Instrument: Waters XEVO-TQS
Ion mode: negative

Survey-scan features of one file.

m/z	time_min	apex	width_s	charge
258.063	7.07	5.0e6	16	-
119.009	7.07	5.0e6	11	-
257.679	7.07	4.9e6	16	-
118.817	7.07	4.7e6	18	-
221.444	7.07	4.7e6	42	-
258.127	7.07	4.5e6	16	-
272.467	7.07	4.2e6	21	-
119.073	7.07	4.0e6	18	-
273.235	7.07	4.0e6	18	-
295.193	7.07	3.5e6	18	-
221.316	7.07	3.2e6	50	-
221.252	7.07	3.1e6	45	-
278.677	7.07	2.9e6	16	-
118.625	7.07	2.6e6	18	-
225.285	7.07	2.2e6	16	-
301.339	7.07	2.1e6	13	-
316.575	7.07	2.0e6	21	-
225.221	7.07	2.0e6	16	-
214.338	7.12	7.7e6	69	-
272.723	7.12	6.4e6	21	-
272.595	7.12	4.8e6	18	-
216.258	7.12	3.3e6	40	-
118.433	7.12	1.9e6	18	-
208.128	7.12	1.8e6	16	-
282.710	7.16	2.9e6	13	-
140.777	7.16	2.2e6	18	-
141.161	7.20	1.7e6	18	-
115.360	7.25	1.3e7	16	-
133.479	7.25	1.3e7	16	-
276.244	7.25	1.2e7	13	-
311.133	7.25	1.1e7	18	-
310.557	7.25	9.1e6	24	-
71.247	7.25	8.5e6	16	-
310.429	7.25	7.2e6	21	-
289.432	7.25	5.8e6	13	-
277.076	7.25	5.6e6	11	-
309.725	7.25	5.1e6	16	-
276.884	7.25	4.4e6	11	-
276.372	7.25	4.3e6	13	-
305.244	7.25	4.1e6	26	-
304.732	7.25	3.4e6	11	-
114.400	7.29	1.1e7	47	-
88.854	7.29	4.8e6	13	-
70.479	7.29	4.0e6	13	-
294.297	7.29	3.0e6	66	-
288.407	7.33	1.3e7	13	-
309.341	7.33	1.3e7	13	-
275.924	7.33	1.3e7	16	-
275.988	7.33	1.3e7	16	-
276.116	7.33	1.3e7	13	-
275.732	7.33	1.2e7	13	-
133.607	7.33	1.2e7	16	-
70.991	7.33	1.1e7	13	-
134.311	7.33	1.0e7	16	-
70.735	7.33	9.8e6	13	-
70.671	7.33	9.6e6	16	-
309.405	7.33	9.4e6	13	-
70.927	7.33	9.1e6	13	-
70.799	7.33	9.0e6	16	-
71.183	7.33	8.8e6	16	-
71.055	7.33	8.7e6	13	-
71.119	7.33	8.6e6	16	-
290.712	7.33	8.2e6	11	-
311.198	7.33	7.6e6	18	-
89.046	7.33	7.3e6	13	-
289.368	7.33	7.2e6	13	-
291.096	7.33	7.1e6	13	-
70.543	7.33	7.1e6	16	-
135.015	7.33	7.1e6	21	-
308.317	7.33	7.0e6	13	-
134.375	7.33	7.0e6	13	-
88.790	7.33	7.0e6	13	-
135.079	7.33	6.9e6	16	-
135.143	7.33	6.7e6	13	-
134.823	7.33	6.6e6	21	-
134.951	7.33	6.3e6	24	-
88.726	7.33	6.3e6	18	-
88.662	7.33	6.2e6	16	-
89.174	7.33	5.6e6	18	-
88.918	7.33	5.6e6	16	-
88.598	7.33	5.6e6	13	-
134.759	7.33	5.4e6	16	-
312.862	7.33	5.4e6	58	-
312.478	7.33	5.4e6	66	-
310.109	7.33	4.9e6	16	-
305.116	7.33	4.8e6	16	-
89.110	7.33	4.8e6	16	-
134.631	7.33	4.8e6	26	-
89.238	7.33	4.8e6	13	-
88.534	7.33	4.7e6	13	-
312.990	7.33	4.6e6	90	-
135.207	7.33	4.2e6	18	-
89.302	7.33	4.2e6	18	-
134.695	7.33	4.1e6	18	-
276.436	7.33	4.1e6	11	-
115.872	7.33	3.9e6	16	-
276.756	7.33	3.8e6	21	-
115.808	7.33	3.7e6	18	-
115.680	7.33	3.4e6	24	-
134.439	7.33	3.4e6	16	-
115.936	7.33	3.1e6	16	-
134.503	7.33	2.5e6	24	-
135.335	7.33	2.5e6	26	-
222.148	7.33	2.5e6	29	-
292.184	7.33	1.9e6	32	-
311.005	7.38	1.3e7	18	-
310.813	7.38	1.3e7	18	-
310.685	7.38	1.2e7	18	-
310.749	7.38	1.2e7	18	-
310.621	7.38	1.1e7	18	-
276.180	7.38	1.0e7	13	-
70.863	7.38	9.9e6	16	-
310.493	7.38	9.5e6	18	-
276.308	7.38	8.2e6	13	-
88.982	7.38	7.6e6	16	-
311.262	7.38	7.2e6	18	-
273.363	7.38	7.1e6	16	-
310.365	7.38	7.0e6	21	-
310.301	7.38	7.0e6	21	-
70.607	7.38	6.7e6	16	-
134.887	7.38	6.4e6	16	-
312.606	7.38	6.4e6	40	-
132.326	7.38	6.3e6	21	-
309.853	7.38	6.2e6	18	-
305.180	7.38	5.8e6	21	-
312.734	7.38	5.8e6	61	-
312.414	7.38	5.1e6	61	-
304.860	7.38	5.0e6	13	-
288.343	7.38	4.1e6	13	-
305.884	7.38	3.6e6	90	-
276.948	7.38	3.2e6	11	-
292.377	7.38	3.1e6	40	-
401.523	7.38	2.8e6	18	-
207.424	7.38	2.8e6	69	-
313.182	7.38	2.8e6	24	-
135.271	7.38	2.7e6	26	-
301.403	7.38	2.6e6	34	-
304.092	7.38	2.6e6	18	-
296.282	7.38	1.8e6	40	-
450.302	7.38	1.8e6	55	-
206.207	7.42	7.1e6	18	-
212.353	7.42	6.4e6	74	-
207.680	7.42	4.8e6	42	-
207.936	7.42	3.9e6	71	-
207.552	7.42	3.7e6	42	-
294.233	7.42	3.1e6	69	-
208.064	7.42	3.1e6	42	-
296.474	7.42	2.3e6	42	-
140.585	7.42	1.8e6	45	-
205.823	7.47	1.4e7	66	-
203.838	7.47	1.4e7	71	-
203.902	7.47	1.4e7	63	-
203.582	7.47	1.4e7	63	-
204.095	7.47	1.3e7	42	-
205.759	7.47	1.3e7	47	-
204.030	7.47	1.3e7	74	-
206.015	7.47	1.3e7	50	-
203.518	7.47	1.2e7	66	-
203.454	7.47	1.2e7	63	-
205.567	7.47	1.1e7	63	-
204.159	7.47	9.4e6	40	-
203.390	7.47	9.0e6	55	-
203.326	7.47	8.6e6	32	-
206.143	7.47	8.5e6	50	-
205.311	7.47	5.7e6	50	-
207.872	7.47	3.8e6	58	-
207.808	7.47	3.6e6	71	-
205.247	7.47	3.5e6	55	-
217.283	7.47	3.5e6	66	-
292.697	7.47	3.2e6	24	-
296.538	7.47	2.7e6	113	-
205.375	7.51	7.6e6	76	-
140.649	7.51	3.5e6	55	-
205.503	7.55	1.1e7	74	-
205.439	7.55	1.0e7	66	-
141.161	7.55	3.9e6	21	-
295.001	7.55	3.7e6	97	-
207.744	7.55	3.4e6	79	-
207.616	7.55	3.4e6	76	-
141.097	7.55	3.2e6	58	-
140.713	7.55	3.1e6	29	-
208.000	7.55	3.0e6	90	-
292.249	7.55	2.0e6	42	-
140.905	7.60	4.3e6	53	-
141.033	7.60	3.9e6	61	-
165.106	7.64	2.1e6	18	-
125.412	7.64	1.8e6	26	-
94.808	7.69	2.5e6	29	-
96.345	7.73	7.7e6	8	-
274.772	7.73	7.6e6	13	-
204.223	7.73	5.8e6	53	-
140.777	7.73	2.9e6	29	-
256.975	7.73	2.2e6	16	-
119.009	7.73	2.1e6	24	-
237.065	7.73	2.0e6	13	-
450.237	7.73	1.4e6	29	-
194.812	7.77	9.9e6	13	-
174.837	7.77	8.3e6	21	-
174.965	7.77	8.1e6	24	-
174.901	7.77	8.1e6	26	-
194.555	7.77	7.8e6	8	-
174.581	7.77	7.4e6	18	-
194.491	7.77	6.5e6	29	-
174.709	7.77	6.4e6	26	-
175.157	7.77	5.1e6	11	-
119.073	7.77	2.5e6	13	-
141.225	7.77	2.3e6	45	-
118.753	7.77	2.2e6	18	-
118.817	7.77	2.2e6	26	-
156.911	7.77	1.2e6	18	-
95.000	7.82	2.6e6	24	-
339.429	7.82	2.1e6	18	-
339.301	7.82	2.0e6	26	-
141.289	7.82	1.6e6	24	-
140.457	7.82	1.3e6	18	-
165.170	7.86	2.5e6	21	-
283.606	7.86	2.4e6	26	-
194.812	7.95	9.8e6	11	-
195.004	7.95	7.8e6	26	-
296.858	7.95	3.5e6	42	-
314.975	7.95	2.8e6	29	-
325.537	7.95	2.7e6	21	-
466.689	7.95	2.1e6	21	-
194.940	7.99	1.0e7	21	-
78.354	7.99	9.9e6	11	-
194.748	7.99	9.6e6	13	-
194.684	7.99	9.5e6	11	-
194.876	7.99	9.2e6	24	-
194.619	7.99	9.0e6	16	-
195.132	7.99	7.8e6	24	-
255.054	7.99	7.7e6	24	-
195.068	7.99	7.7e6	16	-
194.555	7.99	7.3e6	11	-
194.427	7.99	6.8e6	21	-
254.606	7.99	6.3e6	13	-
203.262	7.99	6.2e6	16	-
254.542	7.99	5.8e6	16	-
195.196	7.99	5.4e6	13	-
294.873	7.99	5.3e6	16	-
314.782	7.99	4.9e6	8	-
292.441	7.99	4.7e6	16	-
296.474	7.99	4.6e6	16	-
195.260	7.99	4.6e6	37	-
292.953	7.99	4.4e6	16	-
292.505	7.99	4.4e6	13	-
292.761	7.99	4.2e6	29	-
294.361	7.99	4.1e6	92	-
292.825	7.99	3.8e6	50	-
292.889	7.99	3.7e6	63	-
292.633	7.99	3.6e6	40	-
292.569	7.99	3.4e6	71	-
301.723	7.99	3.4e6	21	-
293.017	7.99	3.2e6	40	-
295.065	7.99	3.2e6	37	-
125.540	7.99	3.0e6	55	-
315.039	7.99	3.0e6	24	-
315.103	7.99	2.8e6	24	-
124.195	7.99	2.7e6	61	-
204.287	7.99	2.6e6	66	-
292.312	7.99	2.5e6	45	-
296.346	7.99	2.4e6	45	-
293.081	7.99	2.4e6	50	-
301.659	7.99	2.4e6	42	-
123.363	7.99	2.3e6	50	-
125.476	7.99	2.2e6	79	-
257.871	8.04	9.5e6	13	-
257.743	8.04	6.8e6	8	-
126.116	8.04	3.4e6	21	-
206.271	8.04	2.8e6	66	-
198.909	8.04	2.7e6	21	-
296.410	8.04	2.4e6	26	-
238.729	8.04	2.2e6	21	-
178.614	8.04	2.2e6	32	-
304.028	8.04	2.1e6	71	-
178.998	8.08	3.5e6	55	-
178.806	8.08	3.0e6	45	-
207.488	8.08	3.0e6	53	-
210.881	8.08	2.5e6	32	-
178.678	8.08	2.3e6	50	-
210.689	8.08	1.9e6	18	-
196.348	8.21	9.6e6	8	-
210.945	8.21	3.4e6	24	-
211.009	8.21	3.3e6	21	-
140.841	8.21	3.2e6	129	-
210.817	8.21	2.8e6	26	-
210.753	8.21	2.6e6	11	-
311.518	8.21	1.6e6	11	-
324.833	8.26	4.3e6	58	-
211.073	8.26	3.8e6	24	-
141.161	8.26	3.2e6	53	-
312.414	8.26	2.8e6	32	-
210.561	8.26	2.1e6	13	-
141.289	8.26	1.7e6	69	-
191.290	8.30	1.1e7	11	-
190.394	8.30	5.1e6	8	-
164.593	8.30	3.7e6	29	-
255.502	8.30	3.2e6	45	-
164.850	8.30	3.2e6	69	-
165.234	8.30	2.3e6	61	-
312.670	8.30	2.3e6	32	-
133.415	8.30	1.8e6	21	-
312.286	8.30	1.8e6	34	-
140.585	8.30	1.7e6	21	-
312.158	8.30	1.6e6	53	-
312.798	8.30	1.4e6	34	-
191.226	8.34	1.4e7	11	-
132.710	8.34	1.2e7	37	-
190.586	8.34	1.0e7	13	-
190.522	8.34	8.5e6	11	-
132.582	8.34	7.9e6	29	-
190.458	8.34	6.9e6	16	-
133.351	8.34	5.4e6	18	-
191.354	8.34	5.2e6	11	-
164.978	8.34	4.5e6	13	-
191.418	8.34	2.6e6	16	-
305.436	8.34	2.3e6	34	-
140.457	8.34	1.3e6	26	-
133.030	8.39	1.3e7	37	-
132.838	8.39	1.3e7	34	-
132.966	8.39	1.2e7	40	-
133.223	8.39	9.4e6	42	-
132.518	8.39	7.3e6	26	-
164.786	8.39	2.7e6	53	-
312.734	8.39	2.3e6	40	-
297.178	8.39	2.3e6	24	-
312.606	8.39	2.2e6	32	-
164.465	8.39	1.7e6	37	-
296.986	8.43	4.9e6	18	-
296.922	8.43	4.6e6	13	-
296.730	8.43	4.6e6	37	-
296.666	8.43	3.8e6	13	-
297.114	8.43	3.3e6	74	-
165.042	8.43	2.8e6	55	-
164.658	8.43	2.7e6	55	-
136.808	8.43	1.9e6	47	-
284.182	8.43	1.9e6	32	-
297.370	8.43	1.8e6	26	-
132.390	8.43	1.7e6	45	-
450.366	8.43	1.6e6	24	-
118.689	8.43	1.3e6	26	-
301.787	8.43	1.2e6	26	-
134.887	8.43	1.2e6	37	-
134.823	8.48	1.6e6	42	-
256.142	8.48	1.3e6	21	-
196.732	8.56	1.6e6	53	-
154.606	8.56	1.3e6	32	-
450.237	8.61	2.0e6	34	-
135.079	8.61	1.8e6	29	-
127.973	8.61	1.7e6	34	-
137.000	8.61	1.6e6	18	-
283.798	8.61	1.4e6	24	-
128.165	8.61	1.1e6	29	-
120.738	8.65	2.3e6	34	-
164.529	8.65	2.3e6	45	-
120.802	8.65	2.0e6	21	-
194.491	8.65	1.9e6	34	-
76.881	8.65	1.2e6	26	-
206.271	8.65	1.1e6	16	-
164.914	8.70	3.3e6	63	-
165.298	8.70	1.9e6	50	-
213.185	8.70	1.4e6	42	-
172.660	8.74	2.7e6	66	-
196.540	8.74	1.9e6	34	-
292.953	8.74	1.7e6	55	-
165.362	8.74	1.6e6	16	-
119.265	8.74	1.5e6	16	-
136.936	8.74	1.3e6	18	-
95.256	8.78	4.1e6	92	-
165.170	8.78	3.2e6	24	-
120.674	8.78	1.9e6	32	-
232.839	8.78	1.8e6	45	-
120.994	8.78	1.6e6	34	-
173.236	8.78	1.4e6	53	-
127.652	8.78	1.0e6	16	-
173.044	8.83	3.5e6	45	-
194.684	8.83	2.9e6	50	-
172.916	8.83	2.6e6	82	-
172.468	8.83	2.5e6	63	-
126.116	8.83	1.5e6	26	-
207.552	8.83	1.4e6	29	-
256.078	8.83	1.0e6	16	-
165.106	8.87	3.0e6	47	-
154.542	8.87	2.2e6	32	-
140.521	8.87	2.2e6	18	-
223.685	8.87	1.8e6	16	-
207.488	8.87	1.5e6	47	-
295.001	8.87	1.4e6	37	-
256.014	8.87	1.3e6	53	-
450.686	8.87	9.4e5	11	-
199.101	8.87	8.5e5	16	-
94.936	8.92	6.1e6	69	-
164.722	8.92	3.3e6	47	-
154.990	8.92	2.1e6	34	-
127.781	8.92	2.0e6	40	-
121.058	8.92	1.7e6	50	-
208.960	8.92	1.4e6	29	-
123.491	8.96	1.9e6	58	-
303.451	8.96	1.9e6	47	-
118.753	8.96	1.4e6	21	-
256.398	8.96	1.2e6	18	-
